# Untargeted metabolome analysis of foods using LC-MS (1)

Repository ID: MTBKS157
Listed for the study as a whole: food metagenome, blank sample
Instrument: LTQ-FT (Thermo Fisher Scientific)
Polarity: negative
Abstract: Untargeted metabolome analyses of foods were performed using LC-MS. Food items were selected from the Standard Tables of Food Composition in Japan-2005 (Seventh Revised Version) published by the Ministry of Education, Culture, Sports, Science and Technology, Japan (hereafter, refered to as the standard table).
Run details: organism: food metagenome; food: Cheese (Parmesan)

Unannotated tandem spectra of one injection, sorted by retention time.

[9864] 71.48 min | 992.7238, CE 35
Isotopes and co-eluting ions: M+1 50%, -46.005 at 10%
506.582; 54
732.227; 100
746.421; 25
874.159; 36
889.074; 20
896.811; 46
932.619; 61
946.247; 98
954.379; 50
965.476; 19

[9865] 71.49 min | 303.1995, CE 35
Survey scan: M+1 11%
259.213; 3
285.244; 100

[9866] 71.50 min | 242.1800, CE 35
116.021; 100
198.208; 13

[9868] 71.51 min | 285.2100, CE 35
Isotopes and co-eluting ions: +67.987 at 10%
137.045; 5
173.023; 6
210.991; 4
223.275; 5
239.224; 5
241.265; 20
249.204; 12
267.183; 100
269.132; 12

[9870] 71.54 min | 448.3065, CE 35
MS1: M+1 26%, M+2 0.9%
335.148; 3
355.420; 6
386.466; 3
402.392; 21
404.391; 100
405.493; 7
410.164; 7
412.270; 20
413.199; 5
430.400; 16
431.273; 5

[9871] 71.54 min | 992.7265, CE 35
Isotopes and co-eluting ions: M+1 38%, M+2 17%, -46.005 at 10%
427.523; 18
554.101; 13
668.068; 11
838.150; 89
841.799; 25
861.063; 26
932.315; 30
946.036; 86
984.706; 100

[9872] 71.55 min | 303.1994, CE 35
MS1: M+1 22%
259.284; 6
285.239; 100

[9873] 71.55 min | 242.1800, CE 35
115.978; 100
198.251; 15
224.191; 4

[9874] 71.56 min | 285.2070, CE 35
97.002; 3
136.961; 9
143.021; 6
155.063; 6
173.028; 4
223.205; 9
241.260; 22
248.000; 6
249.252; 26
265.222; 6
267.188; 100
268.072; 4
269.108; 13

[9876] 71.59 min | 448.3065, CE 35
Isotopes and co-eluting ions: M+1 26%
349.196; 9
387.412; 8
389.704; 5
391.373; 8
402.446; 33
404.364; 100
405.355; 10
412.142; 48
413.131; 11
413.751; 7
420.210; 9
430.303; 37
431.106; 11
433.142; 8

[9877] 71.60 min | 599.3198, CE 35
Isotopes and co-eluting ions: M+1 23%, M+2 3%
241.049; 29
242.112; 4
283.352; 100
315.071; 31
316.203; 7
419.322; 50
420.199; 9
489.427; 3
554.055; 4
564.078; 5
582.018; 4

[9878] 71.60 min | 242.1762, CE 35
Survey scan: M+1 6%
115.945; 100
198.254; 14

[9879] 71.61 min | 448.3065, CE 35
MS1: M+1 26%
348.197; 13
369.423; 12
381.181; 11
393.124; 8
402.448; 35
404.452; 100
405.378; 73
411.035; 10
412.067; 24
413.100; 32
414.224; 68
430.459; 14
431.345; 25
432.300; 8

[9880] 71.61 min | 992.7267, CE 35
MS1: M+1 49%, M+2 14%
497.731; 14
610.302; 5
749.751; 21
786.875; 8
821.034; 100
869.420; 12
882.792; 16
914.907; 48
925.385; 31
945.834; 82
956.321; 54
968.610; 18
973.531; 28
974.998; 38

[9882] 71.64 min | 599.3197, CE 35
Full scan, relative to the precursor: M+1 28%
223.105; 12
241.063; 100
308.124; 4
315.114; 76
331.258; 4
333.160; 8
419.403; 99
437.671; 7
464.105; 5
509.808; 4
537.267; 8
553.327; 12
563.125; 7
581.402; 9

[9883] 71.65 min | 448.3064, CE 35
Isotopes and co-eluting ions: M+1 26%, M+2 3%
227.160; 9
251.200; 10
317.097; 11
377.309; 20
386.224; 10
389.178; 23
391.137; 11
404.361; 100
405.448; 32
410.341; 16
412.132; 53
413.163; 20
430.010; 40
430.772; 26

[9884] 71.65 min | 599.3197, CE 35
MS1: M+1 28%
241.091; 32
283.310; 100
284.291; 22
315.172; 33
316.139; 9
419.302; 48
420.395; 12
562.264; 3
563.396; 3
564.025; 6
582.302; 5

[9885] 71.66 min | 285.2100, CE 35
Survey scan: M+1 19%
137.018; 13
142.930; 8
153.011; 4
155.153; 14
173.037; 15
207.162; 3
223.284; 3
239.148; 7
241.193; 39
249.180; 20
257.211; 5
267.169; 100
268.069; 5
269.294; 8

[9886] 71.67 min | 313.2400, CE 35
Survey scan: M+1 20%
164.070; 4
185.033; 16
197.157; 6
233.173; 4
241.263; 7
243.225; 49
251.116; 9
267.310; 6
269.252; 18
270.863; 6
277.268; 11
293.293; 13
295.175; 100
296.291; 5

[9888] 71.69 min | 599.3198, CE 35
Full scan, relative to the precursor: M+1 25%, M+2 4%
241.106; 21
283.302; 100
315.083; 37
419.378; 31
581.163; 5

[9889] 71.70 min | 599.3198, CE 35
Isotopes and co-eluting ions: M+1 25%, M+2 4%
223.110; 4
241.143; 34
283.281; 100
284.329; 16
315.209; 34
419.388; 49
420.469; 4
581.839; 4
582.446; 4

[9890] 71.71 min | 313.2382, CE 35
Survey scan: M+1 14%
183.103; 4
184.926; 11
194.965; 5
225.118; 4
229.274; 4
241.237; 7
243.185; 35
253.083; 11
263.208; 4
265.208; 5
269.201; 14
277.232; 15
293.355; 8
295.194; 100

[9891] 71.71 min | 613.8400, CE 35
329.045; 30
409.405; 35
438.252; 23
495.307; 31
497.176; 38
511.336; 20
542.044; 22
563.062; 20
567.282; 100
568.088; 27
568.995; 40
577.037; 30
578.222; 46
596.531; 26

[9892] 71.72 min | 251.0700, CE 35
138.930; 15
157.069; 5
165.003; 16
182.980; 12
194.234; 20
195.069; 20
205.082; 36
207.230; 26
208.051; 5
214.944; 100
215.918; 8
221.108; 10
223.221; 37
235.127; 7

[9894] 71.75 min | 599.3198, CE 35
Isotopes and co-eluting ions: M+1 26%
223.083; 8
241.059; 77
267.166; 5
315.132; 49
419.373; 100
437.300; 4
519.354; 4
527.158; 9
539.318; 5
553.225; 4
555.317; 6
563.161; 3
580.887; 9
581.990; 8

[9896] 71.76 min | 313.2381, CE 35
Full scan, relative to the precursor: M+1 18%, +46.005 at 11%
185.098; 13
233.027; 3
241.069; 3
243.270; 39
251.214; 10
253.172; 8
267.333; 10
268.771; 8
277.250; 10
285.189; 3
291.287; 5
293.241; 8
295.180; 100
298.243; 3

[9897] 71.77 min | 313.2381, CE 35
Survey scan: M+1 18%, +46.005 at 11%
116.029; 100
184.929; 9
243.208; 16
244.263; 8
251.292; 6
252.210; 6
270.233; 21
270.936; 8
271.810; 6
273.086; 5
293.351; 9
295.355; 43
296.311; 48
297.229; 6

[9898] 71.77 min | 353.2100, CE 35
259.214; 5
273.104; 39
274.233; 8
297.058; 4
309.240; 7
310.287; 12
317.049; 10
335.288; 100
336.189; 4
337.278; 23

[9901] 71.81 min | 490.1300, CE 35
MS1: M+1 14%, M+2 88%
452.291; 4
454.250; 100
455.229; 4

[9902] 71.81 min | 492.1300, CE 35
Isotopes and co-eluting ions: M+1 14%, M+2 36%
445.396; 4
448.377; 3
454.243; 44
455.337; 19
456.220; 100

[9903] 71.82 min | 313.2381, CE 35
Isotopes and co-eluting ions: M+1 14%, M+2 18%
115.975; 100
141.171; 6
171.040; 6
210.939; 3
230.233; 3
242.205; 3
244.268; 4
252.231; 10
270.238; 15
271.067; 4
278.270; 8
293.321; 6
296.238; 24
297.041; 13

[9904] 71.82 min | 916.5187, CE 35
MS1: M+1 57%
340.231; 3
540.482; 5
558.550; 9
568.439; 3
610.598; 5
637.388; 3
655.504; 13
667.656; 6
669.533; 6
741.359; 20
785.516; 100
898.700; 7

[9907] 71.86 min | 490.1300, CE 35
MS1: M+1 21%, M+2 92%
452.164; 5
454.265; 100

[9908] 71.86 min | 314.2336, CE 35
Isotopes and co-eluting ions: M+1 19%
115.976; 100
185.103; 5
225.143; 3
243.270; 4
251.262; 5
252.222; 6
268.316; 5
269.271; 3
270.279; 19
293.324; 5
295.194; 21
297.247; 8

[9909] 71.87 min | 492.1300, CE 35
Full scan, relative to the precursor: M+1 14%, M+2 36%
454.283; 37
455.325; 23
456.234; 100
457.347; 7

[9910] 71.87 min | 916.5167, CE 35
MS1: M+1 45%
393.471; 3
492.220; 3
538.367; 3
558.414; 9
559.376; 5
655.510; 15
667.538; 10
669.475; 8
741.720; 17
785.504; 100
786.725; 4
870.046; 3
898.675; 7
902.478; 4

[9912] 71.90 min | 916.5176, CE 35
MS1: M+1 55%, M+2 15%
492.480; 3
538.462; 4
540.541; 5
558.615; 4
570.524; 6
610.583; 5
655.362; 23
669.422; 9
723.550; 4
741.703; 6
780.772; 3
785.541; 100
786.348; 3
803.569; 4

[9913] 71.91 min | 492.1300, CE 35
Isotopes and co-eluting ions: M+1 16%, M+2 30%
454.216; 49
455.397; 23
456.323; 100

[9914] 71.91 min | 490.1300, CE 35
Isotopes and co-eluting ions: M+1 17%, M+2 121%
454.294; 100
455.257; 4

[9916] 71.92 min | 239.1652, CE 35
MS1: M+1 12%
114.879; 65
143.001; 4
177.121; 15
195.075; 8
202.876; 11
221.108; 100

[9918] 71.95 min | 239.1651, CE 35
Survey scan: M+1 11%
114.958; 74
177.173; 10
193.015; 4
195.082; 15
202.890; 9
219.156; 6
221.150; 100

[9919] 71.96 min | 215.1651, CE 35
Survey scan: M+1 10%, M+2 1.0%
127.059; 4
128.102; 4
141.084; 29
142.124; 34
169.105; 39
170.112; 100
197.131; 12
198.226; 43

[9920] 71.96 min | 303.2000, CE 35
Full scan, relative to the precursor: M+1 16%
259.268; 4
285.290; 100

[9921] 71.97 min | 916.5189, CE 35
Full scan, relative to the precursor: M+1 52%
264.025; 6
410.174; 11
492.104; 7
540.433; 16
557.455; 8
558.376; 7
570.517; 9
655.515; 16
656.579; 6
670.604; 13
785.550; 53
786.425; 100
863.352; 7
870.625; 10

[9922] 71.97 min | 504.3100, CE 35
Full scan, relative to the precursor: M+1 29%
164.114; 8
199.078; 5
242.223; 21
243.271; 7
259.131; 6
295.299; 5
356.338; 10
450.161; 4
461.311; 7
468.178; 100
469.051; 13
477.564; 6
485.918; 8
486.958; 7

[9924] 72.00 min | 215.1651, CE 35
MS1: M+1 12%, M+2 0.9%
126.951; 4
128.131; 5
141.034; 21
142.040; 39
169.099; 33
170.192; 100
198.204; 49

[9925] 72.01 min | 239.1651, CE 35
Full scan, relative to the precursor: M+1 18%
114.975; 51
195.185; 5
202.938; 4
221.094; 100

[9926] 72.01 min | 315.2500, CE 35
116.014; 12
116.977; 3
141.105; 4
155.198; 5
225.221; 5
255.103; 5
267.234; 14
271.120; 69
279.208; 4
295.356; 5
296.263; 5
297.372; 100
298.318; 7
299.160; 4

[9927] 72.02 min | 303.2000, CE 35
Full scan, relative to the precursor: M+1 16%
285.294; 100
287.274; 4

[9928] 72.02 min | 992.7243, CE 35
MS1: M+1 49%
688.039; 39
730.280; 32
732.407; 36
866.270; 100
900.579; 41
924.351; 44
933.694; 34
946.409; 29

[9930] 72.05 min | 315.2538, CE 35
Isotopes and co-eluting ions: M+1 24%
116.014; 7
155.130; 4
251.251; 3
253.232; 14
255.289; 5
267.279; 13
269.223; 20
271.099; 49
279.199; 7
295.362; 7
296.271; 4
297.357; 100
298.249; 3
311.354; 3

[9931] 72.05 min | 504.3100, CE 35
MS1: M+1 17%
164.149; 23
208.070; 6
242.281; 35
277.310; 20
278.885; 10
294.307; 8
373.138; 6
457.721; 17
460.530; 27
466.178; 21
468.216; 100
469.232; 10
477.312; 6
486.144; 7

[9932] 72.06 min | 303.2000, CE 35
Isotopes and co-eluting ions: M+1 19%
285.235; 100

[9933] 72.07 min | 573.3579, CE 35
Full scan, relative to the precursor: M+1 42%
275.130; 14
297.279; 5
372.360; 8
425.412; 31
426.291; 80
443.340; 100
444.289; 7
488.842; 6
527.053; 10
535.160; 7
537.070; 21
542.464; 4
555.392; 66
556.472; 8

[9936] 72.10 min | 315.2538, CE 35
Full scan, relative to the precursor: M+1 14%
116.041; 5
155.102; 5
253.253; 11
255.304; 4
267.247; 13
271.071; 33
279.075; 3
295.343; 6
297.284; 100
298.343; 6
311.365; 4

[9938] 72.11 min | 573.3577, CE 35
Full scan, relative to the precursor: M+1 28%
275.281; 10
295.292; 16
408.342; 18
425.484; 20
426.445; 85
443.396; 100
505.100; 5
516.151; 5
527.256; 13
535.304; 9
537.583; 9
543.521; 5
555.383; 73
556.319; 4

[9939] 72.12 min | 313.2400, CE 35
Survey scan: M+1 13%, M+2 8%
171.027; 10
185.074; 41
197.238; 3
239.204; 3
241.277; 41
243.200; 36
269.235; 21
277.172; 15
293.270; 21
295.311; 100
296.114; 4
297.293; 5

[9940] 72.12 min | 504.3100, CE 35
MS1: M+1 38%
146.071; 5
164.092; 8
242.105; 29
243.243; 14
277.104; 16
277.901; 8
329.262; 11
348.964; 7
458.295; 6
460.520; 13
466.181; 11
468.235; 100
469.261; 5
486.143; 6

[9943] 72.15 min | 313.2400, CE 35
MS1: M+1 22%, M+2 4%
171.084; 5
185.106; 32
223.166; 6
239.203; 3
241.279; 37
243.121; 34
251.305; 7
267.216; 4
269.177; 10
277.288; 13
293.338; 16
295.276; 100

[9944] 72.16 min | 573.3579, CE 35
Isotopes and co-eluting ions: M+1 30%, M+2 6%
171.178; 5
275.206; 7
311.385; 7
328.923; 5
351.311; 5
408.270; 8
426.424; 73
427.459; 7
443.280; 100
453.365; 7
471.455; 6
527.139; 16
537.250; 8
555.429; 61

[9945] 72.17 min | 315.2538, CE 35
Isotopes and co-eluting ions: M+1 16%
251.262; 4
253.283; 9
254.269; 5
267.258; 10
268.310; 9
270.314; 13
272.137; 10
297.299; 100
298.339; 57
299.313; 5
311.324; 4

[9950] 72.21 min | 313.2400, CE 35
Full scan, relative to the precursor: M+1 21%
171.125; 9
185.053; 45
223.240; 7
225.164; 7
241.252; 51
243.243; 55
251.309; 5
253.257; 3
267.277; 3
269.174; 16
277.302; 14
293.324; 28
295.221; 100
296.273; 5

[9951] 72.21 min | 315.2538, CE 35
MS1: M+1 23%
155.024; 5
251.212; 3
253.299; 9
254.171; 10
255.137; 4
267.315; 16
269.271; 17
272.069; 11
279.318; 5
280.335; 3
297.318; 100
298.318; 93
299.363; 8
311.279; 3

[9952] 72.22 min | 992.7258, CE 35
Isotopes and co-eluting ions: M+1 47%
704.403; 11
731.338; 100
878.706; 23
901.183; 9
903.981; 17
912.227; 19
917.665; 21
918.510; 18
944.379; 18
948.214; 9
953.863; 30
956.203; 46
971.026; 16

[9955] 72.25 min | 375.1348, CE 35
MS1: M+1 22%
331.180; 100
357.420; 6

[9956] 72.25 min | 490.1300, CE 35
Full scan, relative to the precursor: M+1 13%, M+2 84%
454.196; 100
472.190; 3

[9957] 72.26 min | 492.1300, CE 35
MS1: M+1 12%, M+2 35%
454.233; 51
455.440; 38
456.240; 100

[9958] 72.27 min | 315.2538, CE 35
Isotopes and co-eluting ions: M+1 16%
139.084; 4
141.071; 4
155.004; 9
253.298; 10
267.217; 13
268.182; 8
269.326; 13
272.208; 4
280.289; 6
297.254; 100
298.324; 85
299.306; 5
311.229; 3
312.374; 4

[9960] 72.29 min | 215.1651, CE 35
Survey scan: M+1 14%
127.039; 7
141.044; 42
169.089; 100
171.190; 5
197.048; 40

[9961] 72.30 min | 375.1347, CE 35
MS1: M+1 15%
287.227; 5
331.142; 100
357.355; 4

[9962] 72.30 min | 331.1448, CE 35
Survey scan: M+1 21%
158.039; 9
172.079; 9
183.094; 7
287.256; 100
313.368; 13

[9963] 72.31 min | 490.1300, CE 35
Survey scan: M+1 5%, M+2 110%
443.512; 4
452.247; 5
454.193; 100

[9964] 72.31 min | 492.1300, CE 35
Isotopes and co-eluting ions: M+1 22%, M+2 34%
454.250; 34
455.199; 17
456.309; 100
474.285; 3

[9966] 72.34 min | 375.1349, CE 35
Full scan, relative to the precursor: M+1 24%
287.283; 5
331.119; 100
357.375; 4

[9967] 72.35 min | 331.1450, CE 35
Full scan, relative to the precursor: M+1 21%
158.013; 8
172.107; 12
183.115; 7
287.211; 100
313.189; 11

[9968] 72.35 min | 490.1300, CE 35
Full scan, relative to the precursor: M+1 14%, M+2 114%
454.218; 100

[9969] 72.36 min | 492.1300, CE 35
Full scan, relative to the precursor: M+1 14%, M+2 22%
454.221; 46
455.238; 19
456.236; 100
457.282; 6

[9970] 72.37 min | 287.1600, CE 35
116.027; 9
142.076; 7
143.974; 38
167.020; 4
168.016; 5
170.062; 9
195.128; 49
196.143; 10
243.142; 11
258.181; 25
260.184; 11
267.265; 6
269.223; 100
272.195; 14

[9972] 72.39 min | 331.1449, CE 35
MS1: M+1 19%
157.995; 7
172.073; 8
183.134; 8
287.206; 100
313.323; 10

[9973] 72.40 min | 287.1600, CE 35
116.043; 26
143.970; 79
167.139; 10
167.949; 9
169.973; 7
194.998; 61
196.179; 10
218.187; 8
242.234; 10
243.173; 6
258.102; 43
269.161; 100
270.152; 9
272.196; 22

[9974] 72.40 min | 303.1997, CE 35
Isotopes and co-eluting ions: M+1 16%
285.234; 100

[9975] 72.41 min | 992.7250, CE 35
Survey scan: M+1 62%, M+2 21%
345.114; 50
861.460; 17
867.715; 99
934.745; 25
946.215; 21
954.280; 17
955.968; 9
961.287; 100
974.744; 78

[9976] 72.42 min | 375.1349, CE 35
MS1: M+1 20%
258.270; 3
288.232; 5
331.386; 16
332.224; 100
357.252; 9
358.250; 6

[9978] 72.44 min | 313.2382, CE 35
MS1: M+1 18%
141.137; 3
225.286; 3
255.317; 5
267.254; 14
269.253; 16
271.128; 7
279.350; 4
294.328; 4
297.330; 100

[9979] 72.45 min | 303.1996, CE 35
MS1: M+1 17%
285.239; 100

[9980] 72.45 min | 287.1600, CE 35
115.977; 27
144.012; 57
167.122; 11
167.977; 9
195.177; 100
218.159; 10
243.281; 10
251.303; 21
258.111; 44
260.006; 14
267.286; 11
269.291; 90
270.099; 9
272.283; 20

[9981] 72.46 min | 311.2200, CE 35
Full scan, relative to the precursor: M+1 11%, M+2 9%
173.111; 17
183.078; 52
184.044; 10
185.100; 14
215.180; 25
223.134; 14
225.219; 5
237.206; 5
239.043; 4
248.032; 4
249.157; 13
267.305; 11
275.250; 31
293.192; 100

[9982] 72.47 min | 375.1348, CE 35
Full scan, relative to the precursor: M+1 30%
331.280; 16
332.231; 100
357.373; 10
358.280; 6

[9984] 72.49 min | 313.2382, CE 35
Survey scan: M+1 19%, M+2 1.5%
155.195; 4
225.231; 4
244.120; 4
253.269; 15
255.221; 7
267.329; 24
269.297; 21
271.257; 5
279.289; 4
294.265; 7
295.220; 15
296.261; 22
297.280; 100
298.296; 9

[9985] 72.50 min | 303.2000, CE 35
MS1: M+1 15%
285.244; 100

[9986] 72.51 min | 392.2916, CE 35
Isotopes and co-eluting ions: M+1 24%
136.021; 4
136.847; 3
154.067; 100
255.256; 85
294.342; 6
318.346; 4
319.943; 5
347.650; 6
348.335; 52
349.369; 6
356.121; 26
374.318; 27
375.085; 4
